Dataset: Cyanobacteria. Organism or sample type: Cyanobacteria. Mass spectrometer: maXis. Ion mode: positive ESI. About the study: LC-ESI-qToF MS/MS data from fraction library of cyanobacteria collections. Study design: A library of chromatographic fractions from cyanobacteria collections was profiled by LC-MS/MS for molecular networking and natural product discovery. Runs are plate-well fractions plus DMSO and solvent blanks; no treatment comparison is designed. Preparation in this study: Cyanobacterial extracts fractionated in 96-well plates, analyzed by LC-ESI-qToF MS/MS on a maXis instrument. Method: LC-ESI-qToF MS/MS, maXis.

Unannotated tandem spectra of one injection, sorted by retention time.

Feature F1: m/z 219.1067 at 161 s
m/z=115.9657, I=34 / m/z=131.0460, I=33 / m/z=133.1023, I=34 / m/z=134.9757, I=48 / m/z=138.9376, I=38 / m/z=143.9795, I=34 / m/z=144.1396, I=36 / m/z=148.1068, I=34 / m/z=151.0184, I=39 / m/z=151.8629, I=33 / m/z=156.0445, I=43 / m/z=158.0520, I=41 / m/z=160.0294, I=34 / m/z=164.1125, I=36 / m/z=169.1079, I=41 / m/z=183.1145, I=34 / m/z=187.1195, I=55 / m/z=190.0988, I=42 / m/z=196.1003, I=43 / m/z=197.0518, I=39 / m/z=198.0898, I=39 / m/z=203.0676, I=35 / m/z=203.1059, I=39 / m/z=203.1357, I=36 / m/z=209.0616, I=39 / m/z=214.0989, I=43 / m/z=217.0357, I=34 / m/z=217.1040, I=100

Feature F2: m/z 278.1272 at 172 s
m/z=93.9809, I=55 / m/z=105.0700, I=90 / m/z=106.9738, I=58 / m/z=120.0608, I=60 / m/z=133.0978, I=56 / m/z=135.0613, I=56 / m/z=137.0532, I=54 / m/z=144.0274, I=66 / m/z=149.0579, I=53 / m/z=149.0944, I=58 / m/z=150.0924, I=70 / m/z=151.0449, I=59 / m/z=156.0788, I=91 / m/z=157.0848, I=53 / m/z=157.1023, I=56 / m/z=158.1067, I=74 / m/z=161.0938, I=90 / m/z=162.0526, I=58 / m/z=164.0477, I=55 / m/z=166.1029, I=55 / m/z=188.0546, I=71 / m/z=203.1188, I=60 / m/z=220.1668, I=60 / m/z=226.1158, I=54 / m/z=235.0954, I=100 / m/z=237.0675, I=62 / m/z=260.1251, I=55 / m/z=261.1481, I=81

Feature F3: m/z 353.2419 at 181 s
m/z=106.9800, I=28 / m/z=115.0494, I=28 / m/z=119.0900, I=27 / m/z=125.0244, I=28 / m/z=133.0656, I=28 / m/z=135.1122, I=28 / m/z=144.0775, I=33 / m/z=153.0869, I=28 / m/z=159.1193, I=29 / m/z=168.1284, I=28 / m/z=180.0757, I=27 / m/z=187.0781, I=31 / m/z=202.1582, I=27 / m/z=229.0522, I=28 / m/z=248.0804, I=36 / m/z=253.0708, I=31 / m/z=261.1447, I=61 / m/z=262.1331, I=32 / m/z=268.0861, I=28 / m/z=305.1810, I=30 / m/z=311.0383, I=33 / m/z=317.1263, I=30 / m/z=321.0799, I=28 / m/z=336.1165, I=32 / m/z=342.0905, I=29 / m/z=350.7066, I=34 / m/z=351.1717, I=44 / m/z=351.2105, I=100

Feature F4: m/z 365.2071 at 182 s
m/z=50.0065, I=30 / m/z=116.9624, I=33 / m/z=135.0820, I=60 / m/z=147.1154, I=37 / m/z=155.1078, I=33 / m/z=163.1108, I=33 / m/z=169.8386, I=31 / m/z=174.1217, I=31 / m/z=176.9114, I=37 / m/z=185.0912, I=30 / m/z=187.1439, I=31 / m/z=191.0341, I=39 / m/z=195.0950, I=50 / m/z=199.1219, I=31 / m/z=207.1027, I=33 / m/z=208.0986, I=43 / m/z=220.0013, I=34 / m/z=221.1201, I=50 / m/z=222.1201, I=34 / m/z=250.1096, I=34 / m/z=279.1192, I=37 / m/z=287.1224, I=44 / m/z=302.2210, I=31 / m/z=319.1532, I=58 / m/z=350.2147, I=31 / m/z=353.2045, I=43 / m/z=363.1789, I=100 / m/z=363.2471, I=37

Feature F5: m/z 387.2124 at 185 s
m/z=107.0853, I=51 / m/z=110.9836, I=57 / m/z=126.9858, I=54 / m/z=153.0742, I=54 / m/z=157.0222, I=49 / m/z=160.0872, I=58 / m/z=163.1132, I=64 / m/z=172.1679, I=56 / m/z=177.0940, I=54 / m/z=213.0632, I=49 / m/z=216.0836, I=54 / m/z=228.0861, I=58 / m/z=236.0386, I=55 / m/z=242.1229, I=52 / m/z=246.1186, I=54 / m/z=248.1429, I=49 / m/z=259.0517, I=51 / m/z=271.1070, I=71 / m/z=304.1591, I=55 / m/z=307.2168, I=68 / m/z=308.9845, I=59 / m/z=313.1985, I=58 / m/z=315.0702, I=49 / m/z=329.1504, I=53 / m/z=330.1912, I=52 / m/z=343.1443, I=100 / m/z=367.1492, I=51 / m/z=385.1956, I=59

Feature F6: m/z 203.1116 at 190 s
m/z=91.0651, I=36 / m/z=105.0672, I=55 / m/z=111.0360, I=33 / m/z=111.1178, I=43 / m/z=125.0065, I=33 / m/z=127.0442, I=37 / m/z=128.9921, I=37 / m/z=132.8910, I=35 / m/z=133.9969, I=38 / m/z=137.0414, I=35 / m/z=139.9881, I=38 / m/z=143.0138, I=36 / m/z=143.0855, I=34 / m/z=147.0829, I=64 / m/z=148.0752, I=34 / m/z=153.0966, I=39 / m/z=160.0898, I=36 / m/z=162.9731, I=69 / m/z=163.1133, I=53 / m/z=167.0860, I=42 / m/z=180.0622, I=34 / m/z=180.0931, I=45 / m/z=180.9807, I=100 / m/z=182.9985, I=40 / m/z=183.0308, I=48 / m/z=183.0834, I=34 / m/z=185.0640, I=35 / m/z=187.1438, I=34

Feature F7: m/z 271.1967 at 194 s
m/z=105.0659, I=52 / m/z=123.1178, I=52 / m/z=129.0713, I=69 / m/z=137.0601, I=49 / m/z=139.1206, I=49 / m/z=145.0586, I=58 / m/z=150.1070, I=61 / m/z=151.1060, I=58 / m/z=152.1107, I=73 / m/z=153.0154, I=51 / m/z=153.0893, I=53 / m/z=159.0842, I=49 / m/z=167.1801, I=49 / m/z=171.1406, I=50 / m/z=175.0696, I=50 / m/z=191.1293, I=49 / m/z=195.0954, I=52 / m/z=198.0113, I=50 / m/z=199.1697, I=57 / m/z=205.1604, I=49 / m/z=219.1785, I=58 / m/z=224.0196, I=51 / m/z=232.8755, I=60 / m/z=240.1531, I=50 / m/z=261.0843, I=59 / m/z=269.1336, I=56 / m/z=269.1727, I=100 / m/z=269.2128, I=62

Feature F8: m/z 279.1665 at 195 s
m/z=97.0677, I=14 / m/z=98.0546, I=16 / m/z=105.0687, I=14 / m/z=107.0190, I=16 / m/z=151.0616, I=14 / m/z=159.0438, I=13 / m/z=159.1116, I=14 / m/z=161.0380, I=14 / m/z=165.0192, I=15 / m/z=179.0886, I=13 / m/z=189.0956, I=16 / m/z=198.9532, I=22 / m/z=201.1264, I=13 / m/z=203.1017, I=100 / m/z=208.9980, I=14 / m/z=211.1067, I=14 / m/z=213.1939, I=14 / m/z=213.9356, I=15 / m/z=233.1334, I=20 / m/z=237.1113, I=45 / m/z=238.1094, I=26 / m/z=239.1155, I=15 / m/z=242.0823, I=15 / m/z=269.0937, I=14 / m/z=277.0792, I=15 / m/z=277.1090, I=14 / m/z=277.1420, I=43 / m/z=277.2116, I=27

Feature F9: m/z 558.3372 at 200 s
m/z=131.0664, I=9 / m/z=131.8445, I=9 / m/z=145.0944, I=9 / m/z=164.0729, I=10 / m/z=164.1137, I=9 / m/z=173.0726, I=12 / m/z=179.0647, I=10 / m/z=180.0782, I=9 / m/z=207.1062, I=15 / m/z=223.1415, I=10 / m/z=230.0441, I=9 / m/z=238.1194, I=10 / m/z=251.1239, I=9 / m/z=257.0661, I=9 / m/z=261.1091, I=9 / m/z=262.1070, I=9 / m/z=270.1460, I=9 / m/z=291.1956, I=9 / m/z=318.2115, I=11 / m/z=359.2596, I=9 / m/z=407.1990, I=10 / m/z=409.2061, I=11 / m/z=456.2463, I=13 / m/z=468.4641, I=14 / m/z=483.9034, I=11 / m/z=484.2403, I=100 / m/z=485.2407, I=30 / m/z=509.1406, I=12

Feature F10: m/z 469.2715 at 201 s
m/z=96.0000, I=8 / m/z=116.0710, I=9 / m/z=121.0614, I=8 / m/z=183.0845, I=14 / m/z=185.0990, I=8 / m/z=228.0739, I=8 / m/z=256.1573, I=8 / m/z=272.1187, I=10 / m/z=272.1434, I=8 / m/z=286.1691, I=8 / m/z=287.1746, I=8 / m/z=311.0958, I=9 / m/z=312.1444, I=8 / m/z=345.1463, I=9 / m/z=373.2782, I=10 / m/z=383.2083, I=12 / m/z=387.2393, I=14 / m/z=388.2547, I=14 / m/z=393.2434, I=9 / m/z=405.2521, I=100 / m/z=407.2650, I=22 / m/z=409.6563, I=9 / m/z=437.2448, I=13 / m/z=437.7485, I=9 / m/z=450.2533, I=12 / m/z=467.2080, I=9 / m/z=467.2654, I=18 / m/z=467.7628, I=9

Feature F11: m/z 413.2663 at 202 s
m/z=121.0658, I=16 / m/z=132.1646, I=15 / m/z=139.0782, I=15 / m/z=148.0412, I=17 / m/z=167.0846, I=16 / m/z=170.9868, I=15 / m/z=176.1205, I=15 / m/z=180.7812, I=17 / m/z=183.0550, I=15 / m/z=193.1060, I=19 / m/z=231.0654, I=16 / m/z=233.1121, I=15 / m/z=273.1070, I=21 / m/z=287.1578, I=24 / m/z=292.1779, I=18 / m/z=295.1179, I=16 / m/z=315.1963, I=39 / m/z=333.2055, I=100 / m/z=334.2156, I=50 / m/z=339.1808, I=16 / m/z=349.1956, I=25 / m/z=351.2281, I=16 / m/z=378.9928, I=18 / m/z=387.8628, I=16 / m/z=410.2673, I=20 / m/z=411.1259, I=24 / m/z=411.1753, I=31 / m/z=411.2703, I=17

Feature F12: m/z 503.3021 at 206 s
m/z=125.0554, I=21 / m/z=130.0748, I=19 / m/z=135.0264, I=24 / m/z=137.0647, I=20 / m/z=143.0876, I=20 / m/z=179.1047, I=21 / m/z=184.1203, I=21 / m/z=199.0179, I=25 / m/z=211.0662, I=27 / m/z=221.1540, I=20 / m/z=227.0352, I=32 / m/z=277.1422, I=20 / m/z=290.1454, I=25 / m/z=299.1836, I=23 / m/z=303.1903, I=20 / m/z=331.2118, I=23 / m/z=333.1919, I=19 / m/z=351.1387, I=22 / m/z=353.0695, I=23 / m/z=373.2379, I=21 / m/z=392.2490, I=23 / m/z=399.1226, I=21 / m/z=416.1761, I=22 / m/z=440.1716, I=24 / m/z=488.2957, I=100 / m/z=489.2920, I=29 / m/z=501.2792, I=24 / m/z=501.3180, I=36
